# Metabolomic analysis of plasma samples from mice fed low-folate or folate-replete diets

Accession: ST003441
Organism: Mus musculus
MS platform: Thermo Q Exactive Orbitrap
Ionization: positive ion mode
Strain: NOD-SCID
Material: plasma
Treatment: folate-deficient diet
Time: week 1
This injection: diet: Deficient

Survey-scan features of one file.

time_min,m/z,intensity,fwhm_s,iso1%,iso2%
9.81,212.086,4.1e5,52,-,-
9.81,716.240,4.0e5,13,-,-
9.81,79.043,3.3e5,8,-,-
9.81,213.094,3.1e5,94,-,-
9.81,724.833,2.6e5,8,-,-
9.81,310.056,2.1e5,6,-,-
9.81,145.986,1.9e5,16,-,-
9.81,86.060,1.5e5,12,-,-
9.83,823.066,6.5e5,15,-,-
9.83,212.085,4.7e5,43,-,-
9.83,681.858,3.9e5,15,-,-
9.83,710.875,3.9e5,61,-,-
9.83,909.907,2.6e5,11,-,-
9.83,833.585,2.2e5,31,-,-
9.85,680.183,3.7e5,9,-,-
9.85,683.361,3.4e5,26,-,-
9.85,159.068,3.4e5,11,-,-
9.85,121.966,2.8e5,30,-,-
9.85,822.645,2.8e5,9,-,-
9.85,742.293,2.4e5,9,-,-
9.87,744.727,7.2e5,16,-,-
9.87,681.903,5.8e5,14,-,-
9.87,683.313,5.2e5,6,-,-
9.87,653.650,5.0e5,11,-,-
9.87,781.612,3.3e5,11,-,-
9.87,279.159,2.6e5,54,-,-
9.89,149.057,7.0e5,11,-,-
9.89,744.869,5.4e5,7,-,-
9.89,787.663,5.1e5,11,-,-
9.89,653.520,4.8e5,12,-,-
9.89,685.227,4.2e5,14,-,-
9.89,131.047,3.3e5,11,-,-
9.89,714.563,3.0e5,8,-,-
9.89,653.475,2.0e5,9,-,-
9.91,781.761,8.9e5,11,-,-
9.91,750.146,7.8e5,8,-,-
9.91,743.691,6.1e5,18,-,-
9.91,715.901,5.0e5,19,-,-
9.91,750.247,4.9e5,16,-,-
9.91,715.804,4.0e5,7,-,-
9.91,181.058,3.6e5,12,-,-
9.91,153.071,3.3e5,8,-,-
9.93,130.098,8.5e5,13,-,-
9.93,711.010,5.4e5,14,-,-
9.93,822.855,5.4e5,9,-,-
9.93,781.862,5.3e5,14,-,-
9.93,107.065,4.6e5,13,-,-
9.93,89.055,4.4e5,12,-,-
9.93,751.645,4.0e5,13,-,-
9.93,868.401,3.9e5,15,-,-
9.93,823.170,3.6e5,9,-,-
9.93,716.377,3.4e5,19,-,-
9.93,750.197,3.1e5,8,-,-
9.93,216.057,2.9e5,12,-,-
9.93,651.469,2.8e5,11,-,-
9.93,84.285,1.9e5,78,-,-
9.95,160.074,9.2e5,11,-,-
9.95,387.190,8.5e5,13,-,-
9.95,351.198,8.2e5,9,-,-
9.95,750.295,7.4e5,9,-,-
9.95,710.784,5.1e5,20,-,-
9.95,158.092,4.5e5,11,-,-
9.95,823.119,3.4e5,12,-,-
9.95,199.082,3.1e5,9,-,-
9.95,155.107,2.9e5,88,-,-
9.95,152.128,2.5e5,77,-,-
9.95,254.080,2.5e5,9,-,-
9.95,614.180,2.3e5,50,-,-
9.97,791.270,9.5e5,15,52,-
9.97,200.103,7.7e5,13,-,-
9.97,409.172,4.3e5,13,-,-
9.97,790.943,3.8e5,6,-,-
9.97,369.351,3.5e5,97,-,-
9.97,715.852,3.5e5,8,-,-
9.97,395.162,3.0e5,6,-,-
9.97,131.107,2.7e5,56,-,-
9.97,262.051,2.5e5,17,-,-
9.99,249.108,1.0e6,12,-,-
9.99,744.775,9.3e5,11,-,-
9.99,710.921,6.4e5,7,-,-
9.99,159.023,4.1e5,14,-,-
9.99,781.510,4.0e5,9,-,-
9.99,142.050,3.7e5,14,-,-
9.99,790.890,3.1e5,12,-,-
9.99,103.955,3.1e5,92,-,-
9.99,153.063,2.9e5,8,-,-
9.99,165.113,2.9e5,98,-,-
9.99,743.641,2.6e5,11,-,-
9.99,433.331,2.6e5,90,-,-
10.01,750.104,3.4e5,13,-,-
10.01,868.456,2.3e5,9,-,-
10.03,680.010,5.5e5,7,-,-
10.03,246.145,4.7e5,13,-,-
10.03,285.119,4.3e5,13,-,-
10.03,714.374,3.7e5,7,-,-
10.03,679.924,3.4e5,11,-,-
10.03,121.966,3.0e5,46,-,-
10.03,189.113,2.3e5,75,-,-
10.03,716.238,2.3e5,7,-,-
10.05,679.970,3.6e5,17,-,-
10.05,832.583,3.5e5,90,-,-
10.05,357.122,3.3e5,12,-,-
10.05,98.060,2.2e5,7,-,-
10.05,680.229,2.0e5,14,-,-
10.07,715.709,5.4e5,4,-,-
10.07,868.624,3.3e5,15,-,-
10.09,781.711,8.1e5,18,-,-
10.09,744.821,4.8e5,8,-,-
10.09,751.395,4.3e5,8,-,-
10.09,711.011,3.5e5,4,-,-
10.11,134.045,9.0e5,9,-,-
10.11,92.046,5.5e5,9,-,-
10.11,183.019,4.1e5,9,-,-
10.11,88.039,3.6e5,9,-,-
10.11,74.096,3.2e5,15,-,-
10.11,184.058,3.2e5,7,-,-
10.11,121.045,2.3e5,7,-,-
10.11,822.804,2.2e5,7,-,-
10.11,178.009,1.8e5,9,-,-
10.11,77.027,1.6e5,6,-,-
10.13,744.727,6.7e5,20,-,-
10.13,123.055,1.3e5,8,-,-
10.15,173.021,6.6e5,9,-,-
10.15,782.061,3.7e5,7,-,-
10.17,243.109,7.9e5,13,-,-
10.17,195.003,4.9e5,11,-,-
10.17,98.984,3.6e5,9,-,-
10.17,751.445,2.7e5,8,-,-
10.17,716.514,1.9e5,8,-,-
10.18,365.105,4.0e5,15,-,-
10.18,716.239,2.4e5,9,-,-
10.18,270.101,2.4e5,9,-,-
10.18,216.985,2.1e5,8,-,-
10.20,822.856,4.0e5,20,-,-
10.20,868.679,3.0e5,17,-,-
10.20,715.663,2.7e5,12,-,-
10.20,164.085,1.5e5,14,-,-
10.22,744.870,2.1e5,7,-,-
10.22,207.124,1.3e5,5,-,-
10.24,653.650,3.6e5,15,-,-
10.24,759.302,2.8e5,20,-,-
10.24,826.161,2.0e5,11,-,-
10.24,708.232,1.8e5,9,-,-
10.26,744.680,5.5e5,7,-,-
10.26,683.359,3.2e5,9,-,-
10.26,716.330,2.7e5,13,-,-
10.28,750.392,3.7e5,12,-,-
10.28,681.994,2.8e5,23,-,-
10.28,314.075,2.6e5,9,-,-
10.28,166.071,2.5e5,18,-,-
10.28,714.328,2.0e5,7,-,-
10.28,186.124,1.6e5,34,-,-
10.30,90.091,8.5e5,20,-,-
10.30,683.223,3.8e5,18,-,-
10.30,744.919,2.5e5,12,-,-
10.30,789.414,1.7e5,8,-,-
10.32,781.861,4.4e5,13,-,-
10.32,750.248,4.2e5,19,-,-
10.32,192.032,3.6e5,14,-,-
10.32,128.954,3.4e5,33,-,-
10.32,228.196,3.1e5,231,-,-
10.32,744.442,2.6e5,18,-,-
10.32,146.027,2.4e5,12,-,-
10.32,680.143,2.1e5,12,-,-
10.32,193.134,1.8e5,13,-,-
10.32,130.159,1.8e5,31,-,-
10.32,263.160,1.6e5,18,-,-
10.32,320.083,1.6e5,9,-,-
10.32,125.090,1.1e5,8,-,-
10.34,233.915,8.1e5,72,-,-
10.34,781.714,6.7e5,7,-,-
10.34,714.279,5.3e5,7,-,-
10.34,212.085,3.6e5,95,-,-
10.34,823.066,3.2e5,12,-,-
10.34,781.662,3.2e5,21,-,-
10.34,803.408,3.1e5,12,-,-
10.34,216.014,3.0e5,11,-,-
10.34,853.494,2.9e5,20,-,-
10.34,182.084,2.8e5,13,-,-
10.34,234.025,2.3e5,8,-,-
10.34,227.064,2.1e5,7,-,-
10.34,172.116,1.6e5,36,-,-
10.36,710.784,3.7e5,9,-,-
10.36,327.127,3.6e5,9,-,-
10.36,676.219,2.6e5,11,-,-
10.36,236.073,2.5e5,38,-,-
10.36,618.181,2.3e5,46,-,-
10.36,708.181,2.1e5,8,-,-
10.36,188.055,2.0e5,5,-,-
10.38,104.109,8.7e5,13,-,-
10.38,104.111,4.9e5,6,-,-
10.38,235.080,3.5e5,44,-,-
10.38,212.087,3.3e5,47,-,-
10.38,868.569,3.2e5,9,-,-
10.38,710.737,2.7e5,14,-,-
10.38,105.954,2.0e5,23,-,-
10.38,237.911,2.0e5,40,-,-
10.38,365.207,1.8e5,39,-,-
10.38,212.013,1.5e5,17,-,-
10.38,833.586,1.4e5,21,-,-
